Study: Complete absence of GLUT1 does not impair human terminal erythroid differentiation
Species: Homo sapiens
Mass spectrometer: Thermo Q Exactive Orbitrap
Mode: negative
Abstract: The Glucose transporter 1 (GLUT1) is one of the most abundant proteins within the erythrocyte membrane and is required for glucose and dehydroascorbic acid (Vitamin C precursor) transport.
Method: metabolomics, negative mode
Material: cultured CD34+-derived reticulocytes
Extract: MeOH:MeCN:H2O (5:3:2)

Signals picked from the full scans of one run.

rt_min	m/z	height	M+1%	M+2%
1.75	227.989	3.4e4	-	-
1.75	226.994	1.9e4	-	-
1.75	197.118	1.5e4	-	-
1.75	146.922	1.0e4	-	-
1.75	164.926	7.2e3	-	-
1.75	161.063	6.5e3	-	-
1.75	197.154	5.5e3	-	-
1.75	114.987	5.4e3	-	-
1.75	256.959	4.7e3	-	-
1.75	240.981	4.7e3	-	-
1.75	152.938	4.6e3	-	-
1.75	242.943	4.4e3	-	-
1.75	209.118	4.1e3	-	-
1.75	87.018	4.0e3	-	-
1.75	129.003	3.7e3	-	-
1.75	172.022	2.5e3	-	-
1.76	327.181	3.0e4	-	-
1.76	307.052	1.9e4	29	-
1.76	497.167	1.8e4	-	-
1.76	175.079	1.8e4	-	-
1.76	261.153	1.3e4	-	-
1.76	157.068	1.2e4	-	-
1.76	295.155	1.2e4	-	-
1.76	185.081	1.1e4	-	-
1.76	211.133	1.1e4	-	-
1.76	744.140	1.1e4	-	-
1.76	259.155	1.0e4	-	-
1.76	185.154	8.3e3	-	-
1.76	141.091	7.3e3	-	-
1.76	169.065	7.0e3	-	-
1.76	596.121	6.4e3	-	-
1.76	177.094	6.2e3	-	-
1.76	639.127	5.8e3	-	-
1.76	309.171	5.7e3	-	-
1.76	155.143	5.6e3	-	-
1.76	148.949	5.3e3	-	-
1.76	223.134	4.5e3	-	-
1.76	129.016	4.1e3	-	-
1.76	251.165	3.9e3	-	-
1.77	201.112	3.1e4	-	-
1.77	84.989	2.9e4	-	-
1.77	242.005	2.2e4	-	-
1.77	218.949	1.0e4	-	-
1.77	146.982	9.7e3	-	-
1.77	103.039	8.1e3	-	-
1.77	125.096	7.6e3	-	-
1.77	145.031	5.9e3	-	-
1.77	108.044	5.8e3	-	-
1.77	101.979	4.7e3	-	-
1.77	163.075	4.5e3	-	-
1.77	226.986	3.8e3	-	-
1.78	94.979	5.6e4	-	-
1.78	300.043	4.3e4	14	-
1.78	301.041	3.6e4	-	-
1.78	353.032	3.0e4	14	47
1.78	201.149	2.8e4	-	-
1.78	301.121	2.4e4	-	-
1.78	93.000	1.7e4	-	-
1.78	162.967	1.4e4	-	-
1.78	122.023	1.0e4	-	-
1.78	209.154	9.3e3	-	-
1.78	113.987	9.2e3	-	-
1.78	363.060	9.0e3	-	-
1.78	487.148	9.0e3	-	-
1.78	275.168	8.3e3	-	-
1.78	95.023	7.6e3	-	-
1.78	100.002	7.4e3	-	-
1.78	248.960	7.4e3	-	-
1.78	176.983	6.5e3	-	-
1.78	380.051	6.4e3	-	-
1.78	281.175	4.9e3	-	-
1.78	181.086	4.7e3	-	-
1.78	343.062	4.7e3	-	-
1.78	408.990	4.4e3	-	-
1.78	248.939	4.3e3	-	-
1.78	323.030	4.2e3	-	-
1.78	94.028	3.4e3	-	-
1.79	199.133	5.0e4	12	-
1.79	362.970	3.6e4	-	-
1.79	249.153	3.1e4	-	-
1.79	377.021	2.1e4	23	-
1.79	341.002	1.1e4	-	-
1.79	154.946	9.1e3	-	-
1.79	321.026	7.3e3	-	-
1.79	74.960	6.1e3	-	-
1.79	267.122	4.5e3	-	-
1.79	170.943	4.3e3	-	-
1.79	220.965	4.2e3	-	-
1.79	359.000	4.1e3	-	-
1.79	168.029	3.9e3	-	-
1.79	132.922	3.6e3	-	-
1.79	209.084	3.3e3	-	-
1.79	112.039	3.0e3	-	-
1.80	367.032	4.0e4	19	9
1.80	381.047	1.4e4	-	-
1.80	163.078	1.2e4	-	-
1.80	375.052	1.2e4	-	-
1.80	118.929	7.4e3	-	-
1.80	375.040	7.2e3	-	-
1.80	118.028	7.2e3	-	-
1.80	389.068	6.4e3	-	-
1.80	389.014	6.0e3	-	-
1.80	127.075	4.8e3	-	-
1.80	130.956	4.6e3	-	-
1.80	138.909	4.6e3	-	-
1.80	72.991	4.5e3	-	-
1.80	87.044	4.0e3	-	-
1.80	450.993	3.7e3	-	-
1.80	191.945	3.5e3	-	-
1.80	211.039	3.4e3	-	-
1.81	102.955	5.3e4	-	-
1.81	447.134	3.9e4	20	-
1.81	321.080	3.1e4	-	-
1.81	267.072	2.4e4	-	-
1.81	297.036	2.0e4	-	-
1.81	359.066	9.2e3	-	-
1.81	222.065	9.2e3	-	-
1.81	376.226	9.0e3	-	-
1.81	359.011	8.7e3	-	-
1.81	357.003	8.7e3	-	-
1.81	324.055	7.9e3	-	-
1.81	215.165	7.8e3	-	-
1.81	435.019	6.5e3	-	-
1.81	111.018	6.3e3	-	-
1.81	164.034	6.2e3	-	-
1.81	114.018	5.0e3	-	-
1.81	342.998	4.3e3	-	-
1.81	309.050	4.1e3	-	-
1.81	128.958	5.7e4	-	-
1.81	161.099	4.7e4	9	-
1.81	146.023	3.3e4	-	-
1.81	115.039	2.7e4	-	-
1.81	172.957	2.6e4	-	-
1.81	101.023	2.2e4	-	-
1.81	142.974	2.1e4	-	-
1.81	152.967	1.0e4	-	-
1.81	329.109	1.0e4	-	-
1.81	323.039	1.0e4	-	-
1.81	279.160	9.7e3	-	-
1.81	329.047	8.9e3	-	-
1.81	118.968	6.5e3	-	-
1.81	88.002	6.1e3	-	-
1.81	321.068	5.4e3	-	-
1.81	108.900	4.3e3	-	-
1.81	409.171	4.1e3	-	-
1.81	372.977	3.0e3	-	-
1.82	339.003	5.6e4	18	-
1.82	87.007	3.4e4	-	-
1.82	135.044	3.4e4	-	-
1.82	554.346	3.3e4	32	-
1.82	76.969	3.1e4	-	-
1.82	129.054	2.9e4	-	-
1.82	157.011	2.8e4	-	-
1.82	92.926	2.6e4	-	-
1.82	75.007	2.4e4	-	-
1.82	116.971	2.3e4	-	-
1.82	261.059	2.1e4	-	-
1.82	180.972	2.0e4	-	-
1.82	276.054	1.9e4	-	-
1.82	608.318	1.9e4	33	-
1.82	94.923	1.8e4	-	-
1.82	158.126	1.6e4	-	-
1.82	195.044	1.4e4	-	-
1.82	137.023	1.2e4	-	-
1.82	117.054	1.2e4	-	-
1.82	134.956	8.6e3	-	-
1.82	88.039	8.4e3	-	-
1.82	196.946	7.7e3	-	-
1.82	503.108	7.3e3	-	-
1.82	171.026	7.3e3	-	-
1.82	279.048	7.2e3	-	-
1.82	142.050	6.9e3	-	-
1.82	612.260	6.8e3	-	-
1.82	159.065	6.7e3	-	-
1.82	155.107	6.7e3	-	-
1.82	425.130	6.2e3	-	-
1.82	278.051	5.8e3	-	-
1.82	477.223	5.7e3	-	-
1.82	223.170	5.0e3	-	-
1.82	159.029	4.9e3	-	-
1.82	73.028	4.9e3	-	-
1.82	154.995	4.9e3	-	-
1.82	137.034	4.7e3	-	-
1.82	184.047	4.5e3	-	-
1.82	281.088	4.4e3	-	-
1.82	110.023	4.1e3	-	-
1.82	196.901	4.0e3	-	-
1.82	200.889	3.9e3	-	-
1.82	229.180	3.9e3	-	-
1.82	304.964	3.0e3	-	-
1.83	310.164	2.6e4	-	-
1.83	104.952	2.0e4	-	-
1.83	530.301	1.9e4	28	36
1.83	301.005	1.8e4	-	-
1.83	267.160	1.3e4	-	-
1.83	302.073	1.0e4	-	-
1.83	143.990	7.7e3	-	-
1.83	556.322	7.0e3	-	-
1.83	209.004	6.3e3	-	-
1.83	729.178	4.8e3	-	-
1.83	163.039	4.6e3	-	-
1.83	99.044	4.5e3	-	-
1.83	243.071	4.3e3	-	-
1.83	125.059	4.0e3	-	-
1.84	141.016	3.1e4	-	-
1.84	150.008	1.8e4	-	-
1.84	297.065	1.7e4	-	-
1.84	213.055	1.7e4	-	-
1.84	128.034	1.5e4	-	-
1.84	74.989	1.3e4	-	-
1.84	329.233	1.2e4	-	-
1.84	151.005	1.2e4	-	-
1.84	595.121	1.2e4	-	-
1.84	212.045	1.1e4	-	-
1.84	287.044	1.1e4	-	-
1.84	155.070	1.1e4	-	-
1.84	557.320	1.0e4	-	-
1.84	256.846	8.8e3	-	-
1.84	156.990	8.6e3	-	-
1.84	315.075	7.5e3	-	-
1.84	216.013	6.9e3	-	-
1.84	134.023	6.1e3	-	-
1.84	213.185	5.9e3	-	-
1.84	624.292	4.8e3	-	-
1.84	111.044	4.7e3	-	-
1.84	222.125	4.6e3	-	-
1.84	192.910	4.2e3	-	-
1.85	299.026	4.6e4	-	-
1.85	295.137	3.0e4	-	-
1.85	143.070	2.6e4	-	-
1.85	119.946	2.6e4	-	-
1.85	281.248	1.9e4	19	-
1.85	227.201	1.8e4	-	-
1.85	182.988	1.7e4	-	-
1.85	194.988	1.5e4	-	-
1.85	480.309	1.4e4	36	-
1.85	131.070	1.3e4	-	-
1.85	193.086	1.1e4	-	-
1.85	117.018	7.2e3	-	-
1.85	446.228	6.8e3	-	-
1.85	301.023	6.6e3	-	-
1.85	297.119	6.3e3	-	-
1.85	240.064	6.2e3	-	-
1.85	204.110	4.9e3	-	-
1.85	198.931	4.6e3	-	-
1.85	130.086	4.5e3	-	-
1.85	82.039	4.4e3	-	-
1.86	225.007	4.8e4	-	-
1.86	129.974	3.4e4	-	-
1.86	283.137	3.4e4	-	-
1.86	242.037	3.1e4	-	-
1.86	253.093	2.6e4	-	-
1.86	243.035	2.4e4	-	-
1.86	201.905	2.0e4	-	-
1.86	461.116	1.8e4	-	-
1.86	392.977	1.8e4	-	-
1.86	174.886	1.6e4	-	-
1.86	184.915	1.5e4	-	-
1.86	349.204	1.4e4	-	-
1.86	335.021	1.4e4	-	-
1.86	329.114	1.3e4	-	-
1.86	195.905	1.2e4	-	-
1.86	174.001	1.1e4	-	-
1.86	745.138	1.0e4	-	-
1.86	121.943	9.9e3	-	-
1.86	300.025	8.1e3	-	-
1.86	232.924	7.5e3	-	-
1.86	507.121	7.5e3	-	-
1.86	351.072	6.5e3	-	-
1.86	158.089	5.8e3	-	-
1.86	470.348	5.3e3	-	-
1.86	521.082	5.3e3	-	-
1.86	150.055	4.7e3	-	-
1.87	221.121	5.2e4	-	-
1.87	136.039	4.5e4	-	-
1.87	263.128	1.3e4	-	-
1.87	251.113	6.5e3	-	-
1.87	205.961	3.7e3	-	-
1.87	309.153	4.7e4	17	-
1.87	205.106	2.1e4	-	-
1.87	253.144	2.0e4	-	-
1.87	295.086	1.5e4	-	-
1.87	273.075	6.9e3	-	-
1.87	595.100	6.9e3	-	-
1.87	306.200	6.7e3	-	-
1.87	176.883	6.2e3	-	-
1.87	576.367	5.5e3	-	-
1.88	249.149	3.8e4	-	-
1.88	355.112	3.8e4	-	-
1.88	397.078	3.7e4	-	-
1.88	333.135	3.7e4	-	-
1.88	382.130	3.1e4	-	-
1.88	283.103	3.0e4	-	-
1.88	381.114	2.7e4	-	-
1.88	449.129	2.4e4	33	-
1.88	151.039	2.4e4	-	-
1.88	238.912	1.2e4	-	-
1.88	371.085	1.2e4	-	-
1.88	580.362	9.2e3	-	-
1.88	304.036	8.2e3	-	-
1.88	125.096	6.6e3	-	-
1.88	634.334	6.3e3	-	-
1.88	638.366	5.3e3	-	-
1.88	337.017	5.3e3	-	-
1.89	207.105	3.4e4	-	-
1.89	321.174	2.4e4	-	-
1.89	417.229	2.1e4	-	-
1.89	291.160	2.1e4	-	-
1.89	315.099	1.5e4	-	-
1.89	247.170	1.5e4	-	-
1.89	305.079	1.3e4	-	-
1.89	281.176	9.1e3	-	-
1.89	316.890	8.6e3	-	-
1.89	373.241	8.3e3	-	-
1.89	167.836	4.9e3	-	-
1.89	190.014	4.7e3	-	-
1.89	156.065	4.7e3	-	-
1.90	323.168	4.1e4	17	33
1.90	261.025	3.3e4	-	-
1.90	305.032	3.1e4	-	-
1.90	351.120	2.6e4	-	-
1.90	150.001	2.2e4	-	-
1.90	291.200	1.2e4	-	-
1.90	173.081	7.7e3	-	-
1.90	123.901	7.0e3	-	-
1.90	153.091	6.9e3	-	-
1.90	262.025	5.6e3	-	-
1.90	227.128	4.4e3	-	-
1.90	171.065	4.4e3	-	-
1.91	396.146	5.4e4	-	-
1.91	395.130	5.1e4	-	-
1.91	369.127	4.9e4	-	-
1.91	531.273	3.8e4	-	-
1.91	507.272	3.5e4	-	-
1.91	383.044	2.0e4	-	-
1.91	451.086	2.0e4	-	-
1.91	177.091	1.8e4	-	-
1.91	412.120	1.7e4	-	-
1.91	385.101	1.5e4	-	-
1.91	447.144	1.0e4	-	-
1.91	169.833	6.3e3	-	-
1.91	253.217	6.0e3	-	-
1.91	79.955	5.7e3	-	-
1.91	255.196	4.4e3	-	-
1.92	215.165	4.7e4	-	-
1.92	535.307	2.9e4	-	-
1.92	383.008	1.5e4	31	-
1.92	211.097	9.9e3	-	-
1.92	215.128	8.6e3	-	-
1.92	140.985	5.7e3	-	-
1.92	271.228	5.1e3	-	-
1.92	329.233	5.1e3	-	-
1.92	199.133	5.2e4	-	-
1.92	464.314	4.8e4	24	-
1.92	409.145	3.9e4	-	-
1.92	337.184	3.6e4	-	-
1.92	659.171	3.5e4	33	-
1.92	211.126	1.4e4	-	-
1.92	461.159	9.0e3	-	-
1.92	371.226	8.5e3	-	-
1.92	197.027	7.8e3	-	-
1.92	406.271	7.0e3	-	-
1.92	239.128	5.9e3	-	-
1.92	477.133	5.5e3	-	-
1.92	451.129	4.3e3	-	-
1.93	269.176	5.1e4	-	-
1.93	410.161	4.6e4	-	-
1.93	421.226	4.0e4	-	-
1.93	537.322	3.9e4	-	-
1.93	277.144	3.5e4	-	-
1.93	217.853	1.7e4	-	-
1.93	211.133	1.2e4	-	-
1.93	214.859	9.2e3	-	-
1.93	255.160	9.0e3	-	-
1.93	171.047	4.6e3	-	-
1.94	257.175	3.4e4	-	-
1.94	407.281	2.4e4	-	-
1.94	307.155	1.7e4	-	-
1.94	269.212	1.6e4	-	-
1.94	209.154	1.2e4	-	-
1.94	380.257	1.0e4	-	-
1.94	419.247	7.3e3	-	-
1.94	241.217	6.8e3	-	-
1.95	351.134	4.2e4	-	-
1.95	457.244	3.6e4	-	-
1.95	424.177	2.9e4	-	-
1.95	482.254	2.1e4	57	-
1.95	423.161	1.9e4	-	-
1.95	367.216	1.8e4	-	-
1.95	367.231	1.7e4	-	-
1.95	350.210	1.3e4	-	-
1.95	421.203	1.0e4	-	-
1.95	218.852	4.8e3	-	-
1.96	393.101	5.7e4	-	-
1.96	377.137	4.9e4	-	-
1.96	307.194	4.6e4	-	-
1.96	378.153	4.2e4	-	-
1.96	387.286	3.1e4	-	-
1.96	375.179	2.5e4	-	-
1.96	373.045	2.2e4	-	-
